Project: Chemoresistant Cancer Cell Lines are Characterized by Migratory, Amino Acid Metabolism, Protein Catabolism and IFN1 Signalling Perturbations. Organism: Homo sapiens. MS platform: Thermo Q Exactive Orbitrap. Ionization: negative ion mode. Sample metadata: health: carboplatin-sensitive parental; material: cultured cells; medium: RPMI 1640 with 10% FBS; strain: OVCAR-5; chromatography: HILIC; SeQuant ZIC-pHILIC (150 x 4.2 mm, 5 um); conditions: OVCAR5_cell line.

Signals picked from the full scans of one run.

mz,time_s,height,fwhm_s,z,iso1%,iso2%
229.133,320,4.1e5,40,-,-,-
205.794,320,2.3e5,8,-,-,-
144.975,321,4.3e5,115,-,-,-
352.105,323,3.5e5,31,-,-,-
205.800,323,2.6e5,7,-,-,-
205.858,323,2.6e5,5,-,-,-
206.836,323,9.0e5,74,-,-,-
297.766,323,8.1e5,96,-,-,-
463.712,323,2.6e5,47,-,-,-
228.126,325,1.9e6,49,-,-,-
413.023,326,3.5e5,32,-,-,-
308.115,328,8.3e5,42,-,-,-
203.819,328,3.4e5,18,-,-,-
250.817,328,2.3e5,42,-,-,-
98.934,333,2.3e6,8,-,-,-
194.834,336,4.9e5,103,-,-,-
89.024,337,1.4e6,65,-,-,-
299.763,337,2.5e5,43,-,-,-
89.941,338,3.5e5,22,-,-,-
230.853,339,2.9e5,57,-,-,-
295.866,340,4.7e5,31,-,-,-
294.810,340,3.0e5,20,-,-,-
143.919,341,4.1e5,96,-,-,-
98.934,342,2.2e6,4,-,-,-
297.864,342,4.9e5,20,-,-,-
232.851,342,2.4e5,45,-,-,-
101.061,343,4.7e5,72,-,-,-
477.627,343,3.1e5,89,-,-,-
388.695,343,4.0e5,27,-,-,-
290.013,344,2.4e5,66,-,-,-
98.934,350,2.2e6,9,-,-,-
389.691,351,1.6e6,102,-,-,-
384.700,351,8.1e5,82,-,-,-
382.701,352,4.2e5,70,-,-,-
98.934,355,2.2e6,9,-,-,-
294.730,356,2.7e5,19,-,-,-
386.698,358,7.3e5,84,-,-,-
367.729,359,9.2e5,125,-,-,-
874.614,359,2.3e5,21,-,-,-
141.920,360,8.2e5,107,-,-,-
178.866,360,8.2e5,118,-,-,-
186.905,360,4.6e5,81,-,-,-
91.939,360,3.2e5,24,-,-,-
188.986,360,3.1e5,30,-,-,-
205.798,360,2.9e5,4,-,-,-
171.871,363,1.7e6,90,-,-,-
216.860,371,2.5e5,86,-,-,-
176.868,372,8.6e5,114,-,-,-
260.804,373,3.9e5,60,-,-,-
309.783,373,3.2e5,53,-,-,-
257.785,373,2.4e5,80,-,-,-
130.915,373,3.2e5,6,-,-,-
203.880,374,7.7e5,75,-,-,-
201.182,374,2.5e5,15,-,-,-
98.934,375,2.2e6,46,-,-,-
478.624,375,1.3e6,57,-,-,-
91.939,375,3.8e5,56,-,-,-
108.996,375,3.0e5,73,-,-,-
470.632,376,2.6e6,137,-,-,-
302.832,376,1.7e6,68,-,-,-
381.745,376,9.2e5,76,-,-,-
155.876,376,7.5e5,68,-,-,-
188.904,376,2.7e5,11,-,-,-
395.760,377,4.3e5,52,-,-,-
480.622,377,2.8e5,39,-,-,-
121.950,378,7.8e5,80,-,-,-
136.928,378,2.9e5,13,-,-,-
153.878,380,9.6e5,61,-,-,-
288.816,381,2.7e6,83,-,-,-
169.873,381,2.1e6,85,-,-,-
89.941,381,6.3e5,39,-,-,-
212.880,381,5.7e5,66,-,-,-
173.869,382,4.3e5,85,-,-,-
187.885,382,4.2e5,52,-,-,-
258.806,382,2.7e5,37,-,-,-
189.837,383,2.0e6,85,-,-,-
183.889,383,1.7e6,68,-,-,-
119.951,383,1.5e6,79,-,-,-
294.810,383,2.4e5,29,-,-,-
304.830,384,2.4e6,65,-,-,-
379.747,384,1.5e6,76,-,-,-
561.562,385,2.2e6,78,-,-,-
369.727,385,3.1e5,87,-,-,-
475.630,386,5.9e5,7,-,-,-
468.680,386,5.9e5,57,-,-,-
159.066,386,4.6e5,10,-,-,-
202.108,386,2.3e5,14,-,-,-
203.155,387,9.7e5,36,-,-,-
201.186,387,4.2e5,12,-,-,-
217.895,388,1.0e6,61,-,-,-
201.118,388,4.6e5,15,-,-,-
492.638,388,3.4e5,15,-,-,-
543.596,388,2.3e5,60,-,-,-
306.828,389,1.0e6,72,-,-,-
89.941,389,7.3e5,42,-,-,-
191.835,390,8.6e5,77,-,-,-
201.113,390,4.5e5,14,-,-,-
208.884,391,2.1e6,82,-,-,-
180.872,391,7.0e5,79,-,-,-
185.886,392,1.5e6,70,-,-,-
